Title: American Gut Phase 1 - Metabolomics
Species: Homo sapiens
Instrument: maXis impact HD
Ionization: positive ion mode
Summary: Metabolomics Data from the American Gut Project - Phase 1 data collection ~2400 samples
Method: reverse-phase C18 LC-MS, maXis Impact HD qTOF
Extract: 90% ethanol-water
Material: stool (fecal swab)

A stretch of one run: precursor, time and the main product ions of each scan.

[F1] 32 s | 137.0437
[86.100,107]
[94.039,49]
[94.064,50]
[99.940,29]
[112.091,70]
[117.022,50]
[119.035,67]
[128.049,49]
[130.082,40]
[137.046,1000]

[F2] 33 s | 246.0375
[84.080,113]
[85.028,122]
[86.097,219]
[99.083,88]
[102.054,65]
[106.970,77]
[111.044,65]
[112.076,70]
[114.048,68]
[118.085,203]
[128.109,63]
[129.098,88]
[130.084,68]
[131.092,63]
[132.066,142]
[134.098,70]
[139.048,104]
[144.105,119]
[149.050,68]
[156.078,189]
[183.113,106]
[184.094,68]
[186.078,133]
[186.106,122]
[192.053,65]
[194.997,65]
[196.002,68]
[203.104,133]
[209.040,101]
[209.090,68]
[218.043,70]
[227.059,70]
[228.081,142]
[231.094,74]
[236.038,70]
[246.035,1000]

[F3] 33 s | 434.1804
[101.071,447]
[114.056,340]
[127.085,680]
[130.067,447]
[137.045,913]
[152.070,417]
[155.111,291]
[158.094,330]
[159.059,514]
[169.098,689]
[177.998,417]
[181.095,262]
[186.084,359]
[188.030,349]
[196.079,291]
[201.071,1000]
[210.072,398]
[223.025,282]
[234.052,291]
[235.061,554]
[257.200,622]
[272.140,291]
[278.105,330]
[289.168,611]
[304.110,398]
[308.274,311]
[323.156,301]
[335.950,311]
[344.201,282]
[374.167,291]
[392.183,408]
[414.094,272]
[432.111,272]
[432.154,408]
[432.221,272]
[432.245,369]

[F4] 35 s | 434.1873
[87.054,26]
[95.915,33]
[116.065,23]
[127.087,33]
[154.082,26]
[159.063,37]
[163.069,23]
[166.105,23]
[169.058,33]
[169.098,122]
[188.096,27]
[193.044,24]
[201.070,97]
[207.114,25]
[211.104,32]
[212.066,25]
[212.117,37]
[214.105,35]
[219.769,24]
[225.158,23]
[235.054,25]
[240.148,23]
[246.041,37]
[257.078,33]
[260.137,23]
[271.064,34]
[274.159,33]
[299.142,29]
[304.125,54]
[320.090,31]
[323.159,29]
[332.089,28]
[352.228,37]
[392.183,60]
[432.247,25]
[434.189,1000]

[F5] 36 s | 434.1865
[120.087,30]
[127.089,43]
[153.095,28]
[159.114,30]
[169.097,104]
[193.045,28]
[195.172,32]
[199.996,29]
[200.081,31]
[201.068,145]
[208.042,74]
[210.158,27]
[215.143,25]
[218.090,36]
[222.163,53]
[224.061,25]
[230.155,41]
[235.056,27]
[243.126,31]
[244.092,32]
[245.073,37]
[245.766,26]
[246.042,35]
[289.174,34]
[301.166,27]
[307.113,26]
[323.160,69]
[347.160,78]
[374.160,63]
[375.164,32]
[376.052,38]
[393.184,27]
[416.166,34]
[416.185,55]
[432.184,32]
[434.188,1000]

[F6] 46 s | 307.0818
[86.095,58]
[97.013,58]
[97.028,166]
[110.073,69]
[118.087,180]
[134.080,72]
[135.033,172]
[136.060,839]
[138.024,75]
[145.032,100]
[151.035,72]
[152.055,1000]
[159.121,83]
[161.106,91]
[165.064,64]
[169.996,89]
[174.023,102]
[174.048,69]
[181.045,61]
[187.034,61]
[188.071,66]
[191.073,130]
[192.116,89]
[200.067,72]
[201.015,89]
[204.168,97]
[210.944,91]
[230.096,66]
[263.135,89]
[278.996,97]
[279.039,161]
[283.062,230]
[285.035,69]
[301.068,133]
[305.066,69]
[305.163,136]

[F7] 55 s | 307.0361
[90.977,48]
[97.019,62]
[111.076,60]
[127.096,70]
[133.016,176]
[136.062,87]
[148.043,50]
[152.055,112]
[158.052,62]
[160.041,70]
[172.020,58]
[173.053,103]
[177.042,122]
[191.062,118]
[193.076,78]
[194.942,50]
[209.065,141]
[221.984,58]
[226.138,52]
[232.074,50]
[235.047,93]
[237.919,74]
[239.089,68]
[254.028,60]
[255.029,60]
[259.044,60]
[260.988,58]
[261.023,260]
[269.115,68]
[279.039,1000]
[280.044,76]
[284.978,58]
[291.091,58]
[299.076,56]
[301.053,70]
[305.162,93]

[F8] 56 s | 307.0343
[86.092,83]
[116.069,122]
[135.118,80]
[136.061,214]
[152.057,190]
[153.057,80]
[173.050,95]
[180.096,89]
[182.076,73]
[189.061,73]
[191.060,95]
[193.076,83]
[194.958,92]
[195.059,119]
[203.078,92]
[209.070,180]
[210.073,113]
[211.131,83]
[217.038,95]
[217.955,73]
[225.127,107]
[230.039,92]
[235.045,235]
[239.041,76]
[239.155,73]
[253.061,202]
[258.062,76]
[260.146,80]
[261.012,242]
[262.044,101]
[268.065,83]
[279.038,1000]
[281.995,125]
[301.072,119]
[304.969,89]
[305.156,101]

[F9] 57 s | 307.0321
[87.053,62]
[115.005,73]
[116.986,86]
[133.013,144]
[137.012,54]
[151.026,114]
[152.060,75]
[164.984,69]
[168.040,45]
[174.127,73]
[180.139,52]
[191.059,305]
[195.081,54]
[198.087,60]
[209.063,52]
[211.090,90]
[226.950,39]
[233.187,60]
[239.037,52]
[240.101,67]
[241.040,69]
[246.091,39]
[253.065,64]
[259.148,47]
[260.056,47]
[261.029,230]
[262.024,60]
[263.019,52]
[265.043,43]
[278.989,41]
[279.038,1000]
[289.137,52]
[290.078,58]
[305.076,41]
[305.149,73]
[305.179,88]

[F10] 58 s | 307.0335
[101.061,80]
[108.047,60]
[115.004,122]
[120.077,57]
[133.032,60]
[136.058,52]
[143.067,105]
[144.077,60]
[151.029,257]
[173.048,55]
[191.062,192]
[195.053,80]
[195.129,90]
[203.118,70]
[209.067,197]
[210.078,82]
[220.972,67]
[235.040,62]
[236.903,92]
[245.084,80]
[246.089,50]
[246.126,90]
[252.079,57]
[255.917,55]
[258.071,70]
[261.032,302]
[262.028,50]
[262.057,105]
[262.092,60]
[279.039,1000]
[280.041,55]
[287.092,77]
[289.122,50]
[290.276,62]
[294.093,72]
[296.127,77]

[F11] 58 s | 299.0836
[87.090,49]
[97.028,129]
[121.053,58]
[125.032,42]
[125.144,74]
[130.050,49]
[136.062,1000]
[137.063,93]
[140.966,38]
[149.093,77]
[152.052,72]
[154.089,66]
[161.061,39]
[163.038,82]
[165.070,42]
[169.101,53]
[179.110,46]
[183.035,46]
[190.089,38]
[196.138,38]
[199.034,44]
[209.092,35]
[213.120,36]
[222.129,36]
[227.060,42]
[234.090,38]
[237.072,61]
[249.093,47]
[250.078,49]
[254.145,46]
[265.870,58]
[279.033,46]
[282.120,61]
[282.157,61]
[294.917,64]
[299.082,187]

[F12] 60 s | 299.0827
[96.941,44]
[97.028,161]
[110.096,52]
[119.037,44]
[136.035,50]
[136.061,1000]
[137.049,34]
[151.101,61]
[152.055,55]
[154.082,31]
[155.083,38]
[167.116,59]
[169.108,44]
[180.118,40]
[181.043,42]
[194.111,57]
[198.108,40]
[198.991,61]
[202.123,50]
[205.975,34]
[207.011,55]
[212.040,31]
[234.033,63]
[234.077,48]
[241.068,42]
[268.100,82]
[273.080,36]
[275.260,36]
[280.092,63]
[281.098,76]
[281.154,50]
[288.898,46]
[299.085,99]

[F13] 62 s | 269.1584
[84.078,290]
[101.056,447]
[110.071,526]
[128.042,303]
[134.082,303]
[136.903,210]
[150.087,316]
[152.057,1000]
[154.039,421]
[156.064,368]
[160.026,421]
[161.102,460]
[169.102,263]
[176.047,316]
[177.012,395]
[178.135,355]
[181.047,381]
[181.097,500]
[181.116,342]
[191.115,276]
[195.112,224]
[198.982,368]
[207.973,526]
[208.113,263]
[211.030,434]
[214.063,381]
[223.153,368]
[244.080,395]
[250.095,381]
[251.149,434]
[251.997,368]
[253.124,487]
[258.043,408]

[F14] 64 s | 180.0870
[105.053,70]
[125.966,79]
[139.958,76]
[144.042,59]
[153.080,104]
[156.976,59]
[163.055,68]
[163.069,87]
[175.114,65]
[180.087,1000]

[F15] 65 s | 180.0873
[86.096,56]
[119.048,24]
[121.043,43]
[123.066,36]
[131.049,22]
[135.092,27]
[136.063,21]
[137.059,29]
[147.107,22]
[149.070,31]
[150.053,31]
[152.098,33]
[153.000,39]
[157.130,29]
[162.059,29]
[163.124,31]
[165.062,165]
[171.085,31]
[180.087,1000]

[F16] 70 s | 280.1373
[86.095,20]
[91.054,54]
[98.059,26]
[109.060,34]
[116.069,680]
[118.064,29]
[119.046,22]
[119.083,44]
[120.068,39]
[121.062,34]
[132.103,25]
[133.099,29]
[136.075,1000]
[137.075,118]
[141.100,29]
[147.117,43]
[149.024,21]
[179.145,35]
[182.080,22]
[203.086,22]
[205.004,20]
[206.933,22]
[210.894,23]
[235.141,34]
[236.009,20]
[238.057,31]
[241.059,40]
[262.029,34]
[262.100,67]
[263.913,28]
[264.117,22]
[264.213,26]
[280.135,66]

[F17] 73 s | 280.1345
[91.054,29]
[97.026,24]
[114.053,22]
[116.069,792]
[118.074,31]
[119.048,63]
[120.080,46]
[121.062,49]
[136.012,26]
[136.075,1000]
[136.933,24]
[137.079,55]
[145.967,22]
[169.137,21]
[172.082,25]
[180.081,21]
[181.083,21]
[186.084,21]
[187.101,30]
[189.068,27]
[190.005,21]
[201.018,21]
[204.085,30]
[215.136,27]
[218.101,27]
[220.939,29]
[221.110,26]
[226.095,24]
[231.032,32]
[239.009,28]
[244.211,21]
[261.134,29]
[262.105,50]
[263.117,31]
[280.134,113]

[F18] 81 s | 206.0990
[117.069,27]
[118.066,135]
[130.064,25]
[142.067,23]
[143.072,34]
[144.080,109]
[146.058,301]
[147.060,20]
[159.093,54]
[176.989,21]
[188.070,1000]
[189.074,110]

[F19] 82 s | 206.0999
[118.064,32]
[142.070,24]
[143.072,29]
[144.081,120]
[146.059,400]
[159.092,89]
[170.060,61]
[188.070,1000]
[189.076,91]
[190.080,29]

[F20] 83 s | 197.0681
[101.109,77]
[113.941,60]
[140.045,75]
[168.052,92]
[169.046,60]
[178.087,89]
[197.066,1000]

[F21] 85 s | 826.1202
[188.071,175]
[189.073,44]
[205.097,232]
[206.101,44]
[212.915,77]
[218.037,61]
[241.045,64]
[248.983,42]
[285.954,61]
[292.096,53]
[336.955,88]
[354.931,61]
[410.938,46]
[419.111,59]
[447.060,66]
[455.980,50]
[477.985,42]
[519.464,81]
[519.970,44]
[526.972,55]
[540.014,125]
[590.017,66]
[591.589,57]
[597.915,59]
[608.081,46]
[609.987,44]
[615.860,50]
[620.094,44]
[621.971,83]
[622.026,1000]
[623.027,123]
[643.991,53]
[645.229,48]
[648.070,50]
[693.289,64]
[695.345,70]

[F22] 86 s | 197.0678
[136.072,100]
[140.036,86]
[150.089,112]
[153.100,95]
[156.971,106]
[158.010,60]
[158.066,117]
[172.033,83]
[174.969,54]
[174.999,77]
[177.996,60]
[179.079,49]
[195.110,49]
[195.226,75]
[197.069,1000]

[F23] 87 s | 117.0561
[115.056,1000]

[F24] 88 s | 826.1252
[126.874,50]
[144.077,52]
[146.057,63]
[188.067,124]
[205.095,170]
[206.101,220]
[208.934,76]
[224.980,61]
[231.047,44]
[246.932,80]
[267.938,61]
[282.159,46]
[292.918,52]
[300.167,48]
[314.113,46]
[331.954,56]
[387.222,48]
[400.494,54]
[415.984,48]
[441.943,48]
[477.988,48]
[485.522,50]
[490.068,74]
[539.999,89]
[541.025,54]
[548.956,48]
[563.156,48]
[571.864,72]
[572.574,44]
[593.635,70]
[622.027,1000]
[623.003,94]
[623.045,50]
[721.498,48]
[755.771,54]
[773.955,46]

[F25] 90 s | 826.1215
[114.053,55]
[144.082,42]
[146.062,40]
[159.095,42]
[188.070,406]
[189.072,92]
[197.065,45]
[205.097,358]
[206.106,47]
[206.967,44]
[254.892,42]
[268.931,48]
[287.952,52]
[290.922,40]
[321.926,50]
[413.980,55]
[416.012,44]
[457.022,45]
[467.456,56]
[475.998,71]
[477.988,65]
[519.210,44]
[525.141,47]
[539.998,79]
[544.426,45]
[552.484,50]
[568.511,42]
[582.214,45]
[603.096,50]
[622.029,1000]
[623.022,106]
[623.583,60]
[624.039,45]
[639.212,42]
[639.822,56]
[651.092,42]

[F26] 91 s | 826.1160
[188.074,207]
[189.071,48]
[204.974,54]
[205.097,344]
[206.094,46]
[227.077,83]
[245.940,99]
[246.922,56]
[267.098,48]
[274.934,60]
[289.913,50]
[291.947,58]
[371.970,48]
[374.420,48]
[381.084,62]
[414.972,50]
[463.150,50]
[475.467,48]
[478.984,54]
[479.506,48]
[491.728,73]
[509.203,50]
[528.007,54]
[539.999,99]
[558.018,118]
[578.096,46]
[582.202,60]
[583.954,62]
[622.027,1000]
[623.026,209]
[631.544,52]
[639.023,48]
[639.698,62]
[719.774,62]
[753.047,54]
[823.983,48]

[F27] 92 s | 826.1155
[118.062,73]
[170.062,37]
[188.072,243]
[189.076,31]
[198.065,29]
[202.974,31]
[205.092,122]
[206.104,48]
[243.940,27]
[268.980,31]
[290.929,36]
[349.969,28]
[379.973,27]
[414.958,29]
[416.961,29]
[466.571,29]
[469.731,31]
[474.098,28]
[476.017,37]
[478.002,50]
[488.160,36]
[488.964,27]
[500.979,32]
[514.414,31]
[558.005,47]
[568.447,45]
[575.406,42]
[581.036,29]
[622.027,1000]
[623.028,56]
[623.068,29]
[624.041,27]
[671.080,27]
[671.559,31]
[726.176,31]
[762.540,32]

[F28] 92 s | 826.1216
[144.082,51]
[146.046,44]
[179.082,45]
[188.069,147]
[189.073,81]
[190.077,44]
[205.098,331]
[206.100,126]
[227.077,45]
[227.926,44]
[246.920,47]
[249.052,56]
[257.109,48]
[271.240,62]
[298.122,56]
[308.937,44]
[331.940,50]
[333.958,72]
[393.978,74]
[409.178,45]
[415.966,41]
[430.510,50]
[441.032,48]
[465.807,42]
[477.985,51]
[478.984,56]
[517.144,50]
[540.005,113]
[563.527,57]
[590.577,56]
[621.908,48]
[622.030,1000]
[623.029,221]
[644.013,77]
[665.595,53]
[688.019,41]

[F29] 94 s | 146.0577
[86.100,62]
[90.945,38]
[91.055,64]
[117.073,52]
[118.064,414]
[122.018,46]
[142.010,48]
[144.072,32]
[146.059,1000]

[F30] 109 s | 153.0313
[82.017,99]
[91.003,109]
[95.007,129]
[97.022,89]
[104.027,89]
[113.038,122]
[114.969,79]
[117.068,86]
[119.038,254]
[120.023,317]
[124.027,142]
[127.031,86]
[133.034,1000]
[135.082,92]
[136.000,112]
[136.019,66]
[142.037,294]
[150.980,76]
[153.031,459]

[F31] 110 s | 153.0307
[89.058,62]
[98.012,83]
[106.027,66]
[110.971,52]
[113.035,75]
[114.967,43]
[120.025,104]
[124.030,168]
[125.093,72]
[129.032,62]
[133.033,1000]
[139.028,72]
[142.044,139]
[151.026,126]
[153.031,604]

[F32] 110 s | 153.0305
[80.046,46]
[102.015,35]
[103.044,30]
[106.026,35]
[107.019,44]
[111.021,254]
[111.061,33]
[113.035,43]
[114.960,47]
[114.994,33]
[116.017,41]
[120.024,229]
[124.023,49]
[129.027,98]
[133.033,1000]
[133.064,30]
[142.038,204]
[147.034,50]
[151.029,37]
[153.031,753]

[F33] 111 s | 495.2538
[86.095,56]
[87.098,22]
[116.069,228]
[219.147,20]
[229.154,1000]
[230.159,147]
[231.162,37]
[366.171,22]

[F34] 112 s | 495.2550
[86.095,98]
[116.070,245]
[117.071,24]
[177.044,25]
[229.154,1000]
[230.156,134]
[289.089,27]
[345.323,21]
[353.208,23]
[366.180,21]
[479.179,20]

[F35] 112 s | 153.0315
[86.973,42]
[91.022,61]
[93.019,87]
[97.991,50]
[98.013,78]
[107.016,184]
[110.059,200]
[111.020,196]
[113.036,90]
[114.970,208]
[115.007,109]
[116.014,61]
[119.036,71]
[120.024,323]
[124.026,68]
[130.978,78]
[132.978,47]
[133.033,974]
[135.031,92]
[135.092,57]
[141.034,73]
[142.037,432]
[144.070,78]
[146.019,57]
[148.040,78]
[148.058,50]
[150.013,97]
[150.992,83]
[151.027,42]
[153.031,1000]

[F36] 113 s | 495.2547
[78.916,20]
[86.094,99]
[107.048,21]
[116.071,251]
[149.057,24]
[195.052,20]
[221.089,38]
[229.154,1000]
[230.156,137]
[231.167,28]
[250.040,21]
[260.818,22]
[273.169,24]
[288.070,30]
[320.122,21]
[326.041,24]
[336.146,20]
[339.234,32]
[364.069,21]
[433.484,23]

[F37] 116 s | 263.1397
[82.054,77]
[86.059,162]
[86.093,179]
[87.100,60]
[98.017,65]
[120.076,80]
[121.082,71]
[130.088,82]
[135.075,51]
[148.068,97]
[150.056,85]
[152.010,108]
[166.084,57]
[170.068,60]
[175.794,57]
[198.117,71]
[213.984,62]
[216.072,119]
[230.087,54]
[235.031,85]
[244.076,97]
[244.131,57]
[244.942,68]
[245.092,65]
[248.065,88]
[251.973,57]
[258.142,74]
[260.044,74]
[261.183,80]
[263.138,1000]

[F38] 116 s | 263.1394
[75.020,64]
[86.059,86]
[86.097,111]
[87.043,58]
[94.063,61]
[118.064,64]
[120.082,66]
[129.104,75]
[130.064,69]
[130.083,61]
[135.120,58]
[142.005,105]
[146.178,119]
[150.058,130]
[157.085,55]
[159.101,75]
[161.075,147]
[163.111,69]
[170.059,66]
[175.120,61]
[178.024,97]
[188.067,86]
[189.069,64]
[214.025,116]
[219.071,80]
[223.083,58]
[235.083,69]
[243.138,58]
[245.098,158]
[247.104,78]
[248.057,91]
[251.073,72]
[251.943,100]
[253.072,69]
[261.131,105]
[263.137,1000]

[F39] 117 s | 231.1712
[83.051,77]
[84.078,56]
[86.096,1000]
[87.098,321]
[94.069,70]
[116.072,893]
[117.074,708]
[118.057,70]
[130.092,70]
[132.101,442]
[143.078,80]
[155.059,99]
[158.073,65]
[158.115,77]
[171.063,77]
[175.120,68]
[176.059,87]
[176.088,65]
[180.947,89]
[185.167,85]
[186.061,68]
[206.102,89]
[210.070,70]
[211.151,63]
[212.110,72]
[213.132,60]
[214.148,58]
[217.770,92]
[220.992,63]
[221.039,106]
[223.112,171]
[224.117,60]
[225.050,77]
[229.028,72]
[229.112,60]
[229.154,150]

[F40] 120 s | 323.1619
[75.057,113]
[85.025,94]
[110.071,100]
[124.071,165]
[131.894,107]
[133.085,110]
[136.073,146]
[137.085,129]
[145.132,87]
[159.072,104]
[162.089,87]
[164.071,890]
[182.053,146]
[182.081,1000]
[188.141,94]
[189.066,129]
[195.076,117]
[198.047,162]
[211.076,149]
[213.129,133]
[219.152,97]
[221.125,91]
[225.124,91]
[235.149,126]
[261.159,201]
[263.076,113]
[272.097,133]
[277.118,94]
[279.165,126]
[280.168,178]
[297.152,126]
[304.157,100]
[310.018,107]
[321.086,97]
[321.146,311]
[321.177,110]
